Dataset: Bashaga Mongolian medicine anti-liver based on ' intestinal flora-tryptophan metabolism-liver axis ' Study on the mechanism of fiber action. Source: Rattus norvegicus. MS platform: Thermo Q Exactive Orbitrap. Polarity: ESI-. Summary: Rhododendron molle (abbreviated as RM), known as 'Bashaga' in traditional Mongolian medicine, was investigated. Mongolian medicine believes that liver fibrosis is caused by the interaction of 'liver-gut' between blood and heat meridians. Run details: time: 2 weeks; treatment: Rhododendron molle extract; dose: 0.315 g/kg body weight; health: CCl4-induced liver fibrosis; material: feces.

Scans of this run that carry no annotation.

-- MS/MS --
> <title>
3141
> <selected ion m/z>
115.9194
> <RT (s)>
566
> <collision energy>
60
m/z	Relative intensity
99.924	100
100.924	5
115.919	12

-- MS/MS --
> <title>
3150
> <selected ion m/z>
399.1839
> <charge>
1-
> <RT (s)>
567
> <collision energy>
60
m/z	Relative intensity
97.873	15
99.924	100
116.927	87
369.250	17

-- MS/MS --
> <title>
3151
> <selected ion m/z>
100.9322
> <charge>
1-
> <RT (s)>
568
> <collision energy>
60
m/z	Relative intensity
99.924	100
100.925	9
100.932	7
100.960	3

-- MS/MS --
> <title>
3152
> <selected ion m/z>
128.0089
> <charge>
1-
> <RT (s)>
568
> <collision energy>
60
m/z	Relative intensity
53.767	13
67.139	19
74.981	14
81.607	16
92.342	100
116.751	15
120.089	16

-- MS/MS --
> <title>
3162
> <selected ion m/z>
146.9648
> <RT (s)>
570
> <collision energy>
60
m/z	Relative intensity
58.957	3
61.987	100
87.924	5

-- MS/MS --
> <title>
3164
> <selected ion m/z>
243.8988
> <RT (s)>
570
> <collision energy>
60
m/z	Relative intensity
61.987	100
99.924	4
119.923	3

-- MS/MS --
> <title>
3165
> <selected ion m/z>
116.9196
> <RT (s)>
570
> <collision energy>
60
m/z	Relative intensity
99.924	100
100.924	13

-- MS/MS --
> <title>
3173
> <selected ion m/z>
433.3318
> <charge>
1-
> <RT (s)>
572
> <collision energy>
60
m/z	Relative intensity
50.054	70
57.997	75
58.046	76
100.083	93
179.950	100
254.204	90

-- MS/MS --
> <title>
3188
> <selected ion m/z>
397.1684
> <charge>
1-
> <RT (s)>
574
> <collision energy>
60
m/z	Relative intensity
99.924	100
100.924	6
100.932	7
115.919	21
116.927	91
117.927	6

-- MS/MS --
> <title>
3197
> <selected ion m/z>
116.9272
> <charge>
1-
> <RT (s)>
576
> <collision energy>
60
m/z	Relative intensity
99.924	100
100.924	15
116.927	13

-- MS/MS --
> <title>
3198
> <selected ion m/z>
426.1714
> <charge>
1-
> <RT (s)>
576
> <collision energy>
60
m/z	Relative intensity
89.107	5
99.924	100
116.927	6
143.137	5
269.881	6
421.921	6

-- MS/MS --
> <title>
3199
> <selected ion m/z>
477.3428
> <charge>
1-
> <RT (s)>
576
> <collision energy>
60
m/z	Relative intensity
61.982	40
90.109	46
95.041	41
96.959	100
103.939	45
165.072	41
245.859	45

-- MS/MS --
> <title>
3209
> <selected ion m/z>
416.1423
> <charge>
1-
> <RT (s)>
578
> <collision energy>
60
m/z	Relative intensity
56.911	14
99.924	100
118.898	39
123.996	16
261.800	18
404.113	17

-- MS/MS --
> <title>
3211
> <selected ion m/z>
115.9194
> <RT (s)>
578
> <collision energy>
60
m/z	Relative intensity
99.924	100
100.924	5
115.919	13

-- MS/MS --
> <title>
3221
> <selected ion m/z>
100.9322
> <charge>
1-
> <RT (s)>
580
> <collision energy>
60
m/z	Relative intensity
99.924	100
100.924	9
100.932	6
100.960	2

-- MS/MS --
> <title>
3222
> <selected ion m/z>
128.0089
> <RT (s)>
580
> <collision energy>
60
m/z	Relative intensity
53.888	15
69.268	18
86.147	17
92.343	100
97.655	17
112.375	20

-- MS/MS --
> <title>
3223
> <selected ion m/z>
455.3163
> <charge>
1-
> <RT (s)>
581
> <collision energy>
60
m/z	Relative intensity
57.033	25
60.992	28
79.035	22
99.924	31
278.328	28
407.256	29
437.307	30
455.315	100

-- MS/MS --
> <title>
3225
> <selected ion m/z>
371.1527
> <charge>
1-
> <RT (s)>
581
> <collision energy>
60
m/z	Relative intensity
63.028	4
99.924	86
100.925	5
103.037	5
115.919	7
116.927	100

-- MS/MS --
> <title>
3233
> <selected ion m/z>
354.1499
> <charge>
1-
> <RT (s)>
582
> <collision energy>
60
m/z	Relative intensity
50.994	3
66.034	3
99.924	100
100.924	5
323.997	3

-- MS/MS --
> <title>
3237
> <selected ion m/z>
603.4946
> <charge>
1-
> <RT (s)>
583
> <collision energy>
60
m/z	Relative intensity
53.937	3
55.042	3
61.987	100
224.887	3
314.111	4

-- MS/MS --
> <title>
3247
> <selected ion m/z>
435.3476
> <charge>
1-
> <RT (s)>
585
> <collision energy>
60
m/z	Relative intensity
59.999	67
80.007	95
80.031	76
243.966	100
298.318	89
435.343	85

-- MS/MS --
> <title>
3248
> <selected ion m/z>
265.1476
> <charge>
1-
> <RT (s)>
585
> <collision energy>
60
m/z	Relative intensity
61.987	11
79.956	25
96.959	100
214.787	3
241.192	3
248.915	2

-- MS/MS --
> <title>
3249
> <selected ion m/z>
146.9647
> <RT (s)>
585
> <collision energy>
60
m/z	Relative intensity
61.987	100

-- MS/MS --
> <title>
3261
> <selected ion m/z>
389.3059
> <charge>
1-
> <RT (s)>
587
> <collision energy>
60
m/z	Relative intensity
54.482	49
54.561	34
57.963	38
73.637	38
92.339	56
92.344	100
102.698	48
297.299	49
317.079	51

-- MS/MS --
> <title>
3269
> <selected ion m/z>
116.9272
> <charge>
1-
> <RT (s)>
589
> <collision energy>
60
m/z	Relative intensity
99.924	100
100.924	13
116.927	11

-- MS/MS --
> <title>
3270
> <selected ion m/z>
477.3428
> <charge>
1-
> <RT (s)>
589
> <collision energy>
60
m/z	Relative intensity
61.987	75
96.958	100
115.035	62
337.036	60

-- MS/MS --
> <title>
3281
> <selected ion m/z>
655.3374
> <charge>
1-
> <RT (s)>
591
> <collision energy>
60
m/z	Relative intensity
56.625	4
58.479	3
61.987	100
70.740	4
72.512	3
101.507	4
104.291	3
106.590	4
114.167	4
151.733	4

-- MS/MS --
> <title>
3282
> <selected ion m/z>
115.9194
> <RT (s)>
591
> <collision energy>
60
m/z	Relative intensity
99.924	100
100.924	5
115.919	14

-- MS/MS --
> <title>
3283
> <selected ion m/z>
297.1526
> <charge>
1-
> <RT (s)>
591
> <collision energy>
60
m/z	Relative intensity
79.956	32
119.049	82
128.883	6
183.011	100

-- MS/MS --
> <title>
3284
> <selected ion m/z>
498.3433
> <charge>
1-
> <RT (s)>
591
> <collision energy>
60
m/z	Relative intensity
61.987	100
94.196	5
105.283	5
105.814	5
126.320	5
237.628	5

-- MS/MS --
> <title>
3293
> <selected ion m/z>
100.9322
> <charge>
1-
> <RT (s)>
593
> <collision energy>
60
m/z	Relative intensity
99.924	100
100.924	9
100.932	6
100.959	1

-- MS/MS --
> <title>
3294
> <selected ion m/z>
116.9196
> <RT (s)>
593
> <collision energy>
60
m/z	Relative intensity
99.924	100
100.924	13

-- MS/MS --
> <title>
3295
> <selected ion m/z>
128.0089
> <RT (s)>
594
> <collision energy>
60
m/z	Relative intensity
50.881	41
59.745	46
62.682	44
65.120	45
80.234	47
99.008	55
99.925	100
102.368	48

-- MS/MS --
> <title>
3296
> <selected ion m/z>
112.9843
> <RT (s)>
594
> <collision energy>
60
m/z	Relative intensity
52.824	2
55.226	2
57.668	2
70.597	2
74.611	3
85.074	2
97.930	100
100.788	2

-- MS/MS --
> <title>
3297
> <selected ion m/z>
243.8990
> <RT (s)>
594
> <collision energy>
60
m/z	Relative intensity
51.472	4
61.680	4
61.987	100
66.399	4
92.341	5
239.774	4

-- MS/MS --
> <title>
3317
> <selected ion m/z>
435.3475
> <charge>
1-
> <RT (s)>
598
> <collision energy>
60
m/z	Relative intensity
50.077	15
55.062	19
81.033	100
147.133	19
165.149	20
179.054	19
221.069	20
260.277	20
261.910	20

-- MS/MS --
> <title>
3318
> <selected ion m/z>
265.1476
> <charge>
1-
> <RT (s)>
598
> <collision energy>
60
m/z	Relative intensity
61.987	5
79.956	20
95.950	4
96.959	100
160.158	3
160.907	3
184.804	3
186.121	3
256.774	3
260.234	3

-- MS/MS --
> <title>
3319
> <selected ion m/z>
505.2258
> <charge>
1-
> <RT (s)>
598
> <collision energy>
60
m/z	Relative intensity
73.018	11
99.924	100
116.927	76
337.917	11
483.674	13

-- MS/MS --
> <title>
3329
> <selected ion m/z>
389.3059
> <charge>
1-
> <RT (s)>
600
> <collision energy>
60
m/z	Relative intensity
61.987	86
63.069	83
156.886	100
170.156	82

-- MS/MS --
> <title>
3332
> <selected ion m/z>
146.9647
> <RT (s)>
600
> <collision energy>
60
m/z	Relative intensity
61.987	100
87.924	2

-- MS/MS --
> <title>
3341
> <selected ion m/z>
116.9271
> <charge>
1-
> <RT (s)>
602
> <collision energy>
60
m/z	Relative intensity
99.924	100
100.924	15
116.927	10

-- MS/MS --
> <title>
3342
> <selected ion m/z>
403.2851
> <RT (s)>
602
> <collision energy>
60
m/z	Relative intensity
80.437	25
90.706	22
92.342	79
93.819	21
99.925	35
102.532	22
121.064	24
147.451	21
149.060	100
210.333	25

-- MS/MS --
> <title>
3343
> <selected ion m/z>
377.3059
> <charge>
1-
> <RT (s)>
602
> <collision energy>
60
m/z	Relative intensity
79.956	66
81.033	100
134.048	54
141.998	73
290.836	65
328.234	60

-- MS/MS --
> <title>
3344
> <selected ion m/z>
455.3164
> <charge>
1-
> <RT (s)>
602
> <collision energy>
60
m/z	Relative intensity
54.901	79
64.949	86
79.951	82
115.069	84
163.997	82
207.203	85
254.314	100
389.890	95
401.390	85

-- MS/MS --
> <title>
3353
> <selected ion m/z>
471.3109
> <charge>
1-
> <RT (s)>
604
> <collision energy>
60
m/z	Relative intensity
60.214	20
92.342	100
105.367	27
109.064	26
167.362	33
323.493	28
430.237	31

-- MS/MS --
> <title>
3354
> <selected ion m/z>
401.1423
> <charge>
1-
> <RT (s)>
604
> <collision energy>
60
m/z	Relative intensity
61.987	26
99.924	100
115.919	19
116.927	33
366.666	16

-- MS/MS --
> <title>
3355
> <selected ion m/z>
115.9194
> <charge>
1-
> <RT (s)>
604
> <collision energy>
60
m/z	Relative intensity
99.924	100
100.924	5
115.919	9

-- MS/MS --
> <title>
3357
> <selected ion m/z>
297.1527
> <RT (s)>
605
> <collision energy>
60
m/z	Relative intensity
59.012	3
79.956	15
119.049	34
183.011	100
184.014	8
297.152	3

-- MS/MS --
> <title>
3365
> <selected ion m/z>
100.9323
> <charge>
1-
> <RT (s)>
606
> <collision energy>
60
m/z	Relative intensity
99.924	100
100.924	9
100.932	7
100.960	2

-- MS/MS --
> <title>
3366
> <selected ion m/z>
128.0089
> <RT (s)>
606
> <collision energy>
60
m/z	Relative intensity
71.614	100

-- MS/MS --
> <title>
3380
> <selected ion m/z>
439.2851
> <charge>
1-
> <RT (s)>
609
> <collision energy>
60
m/z	Relative intensity
71.122	20
78.633	19
92.344	83
121.064	27
124.263	19
124.517	22
149.060	100
155.312	25
157.467	20
272.103	23

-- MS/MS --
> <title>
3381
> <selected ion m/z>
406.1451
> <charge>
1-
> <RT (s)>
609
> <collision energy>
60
m/z	Relative intensity
96.958	9
99.924	100
110.018	8
111.939	8

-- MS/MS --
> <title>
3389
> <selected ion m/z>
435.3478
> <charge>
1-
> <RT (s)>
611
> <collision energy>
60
m/z	Relative intensity
55.104	38
56.222	39
60.075	41
75.012	38
92.340	51
92.344	100
114.144	43
248.422	45

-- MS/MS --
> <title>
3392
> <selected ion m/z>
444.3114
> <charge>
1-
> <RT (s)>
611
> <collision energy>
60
m/z	Relative intensity
61.987	92
149.165	94
157.852	93
363.443	100

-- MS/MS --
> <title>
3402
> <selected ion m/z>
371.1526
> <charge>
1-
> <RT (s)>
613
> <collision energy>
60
m/z	Relative intensity
61.987	68
74.876	10
81.077	10
99.924	59
100.932	19
115.919	100
131.982	10
138.916	10
247.078	11
341.051	11

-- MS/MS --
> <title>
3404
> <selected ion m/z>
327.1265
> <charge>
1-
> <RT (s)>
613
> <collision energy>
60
m/z	Relative intensity
61.062	4
76.043	3
99.924	100
100.925	3
100.932	3
115.919	8
116.927	92
139.993	4
192.242	4
299.860	4

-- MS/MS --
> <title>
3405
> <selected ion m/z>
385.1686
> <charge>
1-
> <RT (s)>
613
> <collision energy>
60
m/z	Relative intensity
99.924	78
115.920	9
116.927	100
243.959	7
270.754	7

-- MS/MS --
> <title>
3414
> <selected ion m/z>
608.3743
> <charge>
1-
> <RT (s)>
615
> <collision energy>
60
m/z	Relative intensity
63.964	11
99.924	100
297.877	15
321.288	19
333.140	14

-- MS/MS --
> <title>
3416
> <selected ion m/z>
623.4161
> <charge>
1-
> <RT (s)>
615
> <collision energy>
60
m/z	Relative intensity
56.075	44
83.947	36
127.874	39
143.032	42
149.059	100
163.075	82
343.780	51

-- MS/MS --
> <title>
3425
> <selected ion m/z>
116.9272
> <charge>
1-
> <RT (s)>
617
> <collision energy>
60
m/z	Relative intensity
99.924	100
100.924	16
116.927	12

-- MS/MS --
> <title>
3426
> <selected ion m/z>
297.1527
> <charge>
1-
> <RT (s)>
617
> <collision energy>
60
m/z	Relative intensity
54.073	2
59.022	3
79.956	30
119.049	59
124.998	3
167.805	3
183.011	100
184.014	3
248.220	3

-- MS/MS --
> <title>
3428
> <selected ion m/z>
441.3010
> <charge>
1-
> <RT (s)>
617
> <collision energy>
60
m/z	Relative intensity
148.017	19
149.059	100
222.938	23
290.360	21
302.238	19

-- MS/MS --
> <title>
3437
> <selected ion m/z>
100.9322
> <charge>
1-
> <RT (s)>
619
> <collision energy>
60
m/z	Relative intensity
99.924	100
100.924	8
100.932	7
100.959	1

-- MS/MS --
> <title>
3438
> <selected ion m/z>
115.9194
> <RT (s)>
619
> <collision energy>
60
m/z	Relative intensity
99.924	100
100.924	5
115.919	13

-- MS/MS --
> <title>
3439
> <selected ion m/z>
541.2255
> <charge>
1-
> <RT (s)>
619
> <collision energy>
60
m/z	Relative intensity
99.924	100
100.925	5
115.919	7
116.927	22
258.731	5
357.901	5

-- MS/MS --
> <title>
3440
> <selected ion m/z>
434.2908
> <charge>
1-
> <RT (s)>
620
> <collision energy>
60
m/z	Relative intensity
91.018	5
100.897	3
107.036	25
108.044	100
145.828	4
152.115	3
257.195	3
316.341	3
375.918	4
390.677	4

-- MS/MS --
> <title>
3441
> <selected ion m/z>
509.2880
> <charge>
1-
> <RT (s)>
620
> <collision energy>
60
m/z	Relative intensity
85.979	26
149.060	100
171.969	28
174.051	26
335.765	28
347.301	30
357.764	32
367.772	27
419.950	29
478.540	31

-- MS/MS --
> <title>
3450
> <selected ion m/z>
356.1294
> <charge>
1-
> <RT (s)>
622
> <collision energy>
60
m/z	Relative intensity
50.940	3
55.905	3
61.987	22
99.924	100
100.924	5
129.973	3
160.980	3

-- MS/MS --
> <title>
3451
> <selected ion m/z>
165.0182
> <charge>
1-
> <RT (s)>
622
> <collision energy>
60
m/z	Relative intensity
50.491	41
54.687	47
56.488	47
60.937	47
61.987	100
89.925	76
102.706	55

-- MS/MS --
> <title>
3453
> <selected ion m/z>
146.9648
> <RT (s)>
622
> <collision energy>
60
m/z	Relative intensity
61.987	100

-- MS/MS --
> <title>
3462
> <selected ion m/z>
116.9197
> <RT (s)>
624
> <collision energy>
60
m/z	Relative intensity
99.924	100
100.924	15

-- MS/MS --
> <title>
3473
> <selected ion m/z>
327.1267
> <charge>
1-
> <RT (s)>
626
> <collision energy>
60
m/z	Relative intensity
99.924	100
115.919	18
116.927	96
192.093	4
204.995	4
262.836	5

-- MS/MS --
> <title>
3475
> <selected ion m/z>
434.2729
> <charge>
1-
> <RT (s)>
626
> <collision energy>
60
m/z	Relative intensity
60.062	70
96.062	68
108.044	100
128.919	71
232.239	76
390.916	71

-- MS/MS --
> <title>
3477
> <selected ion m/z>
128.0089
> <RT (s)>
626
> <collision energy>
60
m/z	Relative intensity
53.703	79
54.302	83
54.638	77
61.078	98
64.887	87
76.767	74
83.267	78
91.745	92
99.924	100

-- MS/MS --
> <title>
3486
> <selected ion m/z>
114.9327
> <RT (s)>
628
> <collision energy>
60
m/z	Relative intensity
97.930	8
99.924	100

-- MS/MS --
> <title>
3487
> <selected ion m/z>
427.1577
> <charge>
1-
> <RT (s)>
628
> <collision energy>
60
m/z	Relative intensity
61.987	4
99.924	100
100.925	10
100.932	10
115.919	33
116.927	34
159.980	3
200.845	3
305.276	3
309.002	3

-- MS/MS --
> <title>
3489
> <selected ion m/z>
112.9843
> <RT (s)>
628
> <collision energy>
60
m/z	Relative intensity
97.930	100

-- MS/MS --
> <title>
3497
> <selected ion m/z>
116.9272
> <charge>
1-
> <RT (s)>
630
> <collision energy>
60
m/z	Relative intensity
99.924	100
100.924	14
116.927	12

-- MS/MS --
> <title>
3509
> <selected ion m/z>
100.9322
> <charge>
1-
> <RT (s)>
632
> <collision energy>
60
m/z	Relative intensity
99.924	100
100.924	9
100.932	6
100.959	2

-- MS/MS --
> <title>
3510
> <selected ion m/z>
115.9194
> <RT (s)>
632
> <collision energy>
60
m/z	Relative intensity
99.924	100
100.924	5
115.919	15

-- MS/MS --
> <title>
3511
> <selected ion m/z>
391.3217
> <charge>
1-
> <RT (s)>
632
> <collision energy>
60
m/z	Relative intensity
81.033	100
99.924	25
122.036	28
135.044	16
158.003	18
199.231	21
287.751	17
391.323	72

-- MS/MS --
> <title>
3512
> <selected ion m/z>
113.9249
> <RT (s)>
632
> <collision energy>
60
m/z	Relative intensity
97.930	100
113.925	15

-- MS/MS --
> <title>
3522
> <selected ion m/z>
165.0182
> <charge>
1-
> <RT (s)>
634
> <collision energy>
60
m/z	Relative intensity
59.408	17
61.987	32
87.556	17
87.830	17
90.590	17
92.343	100
114.134	19
117.409	18

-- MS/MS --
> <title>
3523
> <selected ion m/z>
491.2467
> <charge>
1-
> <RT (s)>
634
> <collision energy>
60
m/z	Relative intensity
81.876	4
95.992	4
99.924	100
109.028	6
115.919	20
137.023	8
161.015	4
286.211	5
344.802	4

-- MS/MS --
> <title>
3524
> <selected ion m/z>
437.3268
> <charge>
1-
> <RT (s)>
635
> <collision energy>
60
m/z	Relative intensity
59.964	52
96.084	42
99.924	81
113.089	49
116.927	100
185.151	60
233.979	55
341.673	61

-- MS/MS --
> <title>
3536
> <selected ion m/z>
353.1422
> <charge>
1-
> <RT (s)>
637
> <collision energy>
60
m/z	Relative intensity
88.039	3
99.924	100
100.925	4
100.932	5
115.919	19
116.927	92
117.927	3
144.162	2
190.836	2

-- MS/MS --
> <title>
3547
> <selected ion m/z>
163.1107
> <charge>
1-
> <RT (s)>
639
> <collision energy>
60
m/z	Relative intensity
61.987	100
63.073	24
70.896	19
78.990	18
116.919	24
136.167	23

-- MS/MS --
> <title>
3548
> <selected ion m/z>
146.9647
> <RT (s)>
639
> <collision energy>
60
m/z	Relative intensity
61.987	100

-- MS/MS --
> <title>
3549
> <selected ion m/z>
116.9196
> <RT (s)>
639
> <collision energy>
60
m/z	Relative intensity
99.924	100
100.924	16
101.923	2

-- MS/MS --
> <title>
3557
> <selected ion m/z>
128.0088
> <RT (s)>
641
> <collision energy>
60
m/z	Relative intensity
58.101	49
99.924	100
110.572	48

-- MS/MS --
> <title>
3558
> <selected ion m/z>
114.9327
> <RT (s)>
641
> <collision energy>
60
m/z	Relative intensity
97.930	7
99.924	100

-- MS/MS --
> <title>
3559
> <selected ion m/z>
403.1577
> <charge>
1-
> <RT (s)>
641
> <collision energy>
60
m/z	Relative intensity
99.924	100
100.925	4
101.112	2
115.919	13
116.927	47
160.871	3
212.107	3
226.038	3
231.925	3
250.768	3

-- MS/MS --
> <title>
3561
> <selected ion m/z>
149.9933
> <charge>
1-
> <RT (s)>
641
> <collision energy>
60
m/z	Relative intensity
60.010	19
63.620	20
76.669	23
118.898	100

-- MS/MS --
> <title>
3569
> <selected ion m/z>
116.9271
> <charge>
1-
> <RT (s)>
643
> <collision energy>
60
m/z	Relative intensity
99.924	100
100.924	17
116.927	10

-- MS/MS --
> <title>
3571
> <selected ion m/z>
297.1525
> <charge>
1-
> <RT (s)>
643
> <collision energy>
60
m/z	Relative intensity
60.947	3
79.956	20
82.115	3
119.049	31
162.860	4
183.011	100
193.799	4

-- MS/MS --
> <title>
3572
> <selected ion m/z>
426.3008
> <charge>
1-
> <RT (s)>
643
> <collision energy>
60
m/z	Relative intensity
52.047	51
53.957	51
84.114	57
84.119	60
99.924	100
116.927	81
161.073	67
220.059	63
260.868	69

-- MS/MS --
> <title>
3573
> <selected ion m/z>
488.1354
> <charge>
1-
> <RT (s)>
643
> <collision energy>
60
m/z	Relative intensity
61.987	10
99.924	100
115.919	21
116.909	6
116.927	33
414.838	6

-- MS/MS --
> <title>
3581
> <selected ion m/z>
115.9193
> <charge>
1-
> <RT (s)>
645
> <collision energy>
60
m/z	Relative intensity
99.924	100
100.924	6
115.919	9

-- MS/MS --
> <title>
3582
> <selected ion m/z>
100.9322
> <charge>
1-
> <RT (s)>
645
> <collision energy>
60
m/z	Relative intensity
99.924	100
100.924	8
100.932	6
100.960	2

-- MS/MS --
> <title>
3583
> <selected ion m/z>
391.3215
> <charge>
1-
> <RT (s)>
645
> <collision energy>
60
m/z	Relative intensity
61.987	85
102.911	85
144.827	100
205.844	100
359.974	96
365.907	87

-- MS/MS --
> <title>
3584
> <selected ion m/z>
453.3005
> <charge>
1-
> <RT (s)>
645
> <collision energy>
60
m/z	Relative intensity
61.986	84
63.058	74
97.950	100
119.968	94
221.185	94

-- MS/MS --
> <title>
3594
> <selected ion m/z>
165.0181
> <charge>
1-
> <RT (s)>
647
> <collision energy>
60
m/z	Relative intensity
52.999	38
61.987	75
78.395	40
92.343	100
112.472	45
154.979	46

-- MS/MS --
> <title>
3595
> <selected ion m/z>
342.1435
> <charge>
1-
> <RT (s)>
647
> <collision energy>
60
m/z	Relative intensity
99.924	100
100.924	14
100.932	5
115.919	17
116.927	83
117.927	17

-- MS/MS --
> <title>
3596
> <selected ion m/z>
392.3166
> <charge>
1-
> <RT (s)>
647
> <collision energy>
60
m/z	Relative intensity
80.887	82
130.086	100
168.980	78
221.272	78
292.139	77

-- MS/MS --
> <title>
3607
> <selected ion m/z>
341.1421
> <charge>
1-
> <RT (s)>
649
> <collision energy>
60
m/z	Relative intensity
99.924	92
100.924	4
100.932	6
115.919	15
116.927	100
117.927	6

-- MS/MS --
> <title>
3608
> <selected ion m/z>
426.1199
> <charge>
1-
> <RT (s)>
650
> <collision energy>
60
m/z	Relative intensity
61.987	6
82.991	4
99.924	82
100.925	5
115.919	18
116.927	100
117.927	6
202.127	5

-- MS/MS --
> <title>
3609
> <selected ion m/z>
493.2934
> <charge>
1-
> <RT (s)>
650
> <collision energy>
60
m/z	Relative intensity
61.987	5
78.958	100
96.958	5
99.924	6
115.919	9
224.281	4
234.195	4
243.978	4
258.318	4
461.338	4

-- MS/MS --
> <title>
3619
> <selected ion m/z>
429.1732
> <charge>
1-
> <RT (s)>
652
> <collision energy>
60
m/z	Relative intensity
99.924	100
100.924	4
115.919	17
116.927	56
166.811	3
171.125	4
195.035	4
235.107	4
258.026	3
325.806	4

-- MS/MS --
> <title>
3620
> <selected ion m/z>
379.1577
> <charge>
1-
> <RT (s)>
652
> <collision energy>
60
m/z	Relative intensity
88.116	2
99.924	100
100.924	5
100.932	4
115.919	18
116.927	81
117.928	3
204.870	2
252.061	3

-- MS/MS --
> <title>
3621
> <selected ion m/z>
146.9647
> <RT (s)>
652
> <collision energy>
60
m/z	Relative intensity
61.987	100

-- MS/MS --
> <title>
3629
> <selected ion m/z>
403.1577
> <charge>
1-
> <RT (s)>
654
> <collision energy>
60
m/z	Relative intensity
99.924	100
100.924	5
115.919	10
116.927	43

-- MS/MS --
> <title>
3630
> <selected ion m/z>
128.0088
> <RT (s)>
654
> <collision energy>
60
m/z	Relative intensity
53.923	20
55.487	19
58.781	23
63.276	19
85.274	21
92.342	100
115.835	21
128.009	42

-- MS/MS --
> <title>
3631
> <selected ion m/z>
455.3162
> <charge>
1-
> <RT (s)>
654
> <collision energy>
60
m/z	Relative intensity
66.016	23
82.104	23
99.924	100
128.156	28
163.075	47

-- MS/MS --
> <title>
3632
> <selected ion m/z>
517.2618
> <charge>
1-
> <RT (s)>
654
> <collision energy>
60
m/z	Relative intensity
99.924	100
115.919	54
116.927	46
117.879	10
319.029	11
498.562	12

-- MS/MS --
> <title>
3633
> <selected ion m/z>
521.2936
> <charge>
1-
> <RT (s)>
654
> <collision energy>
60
m/z	Relative intensity
61.987	13
79.956	37
96.959	100
126.913	8
138.116	8
165.103	7
280.901	8
283.033	7
397.289	7
463.321	8

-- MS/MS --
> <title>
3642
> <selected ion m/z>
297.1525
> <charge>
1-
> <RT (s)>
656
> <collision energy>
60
m/z	Relative intensity
62.016	4
79.956	11
87.967	4
119.049	25
168.993	5
183.011	100
184.014	5

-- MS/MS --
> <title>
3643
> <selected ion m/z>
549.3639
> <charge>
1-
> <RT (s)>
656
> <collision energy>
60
m/z	Relative intensity
54.851	63
71.426	68
92.341	100
92.346	70
96.921	62
102.460	72
109.662	93
133.506	67
215.769	78
246.659	80

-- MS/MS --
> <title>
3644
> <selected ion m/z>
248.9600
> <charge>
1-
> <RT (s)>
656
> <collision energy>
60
m/z	Relative intensity
69.551	44
82.747	55
92.342	48
99.924	100
115.137	37
127.585	48
175.037	45
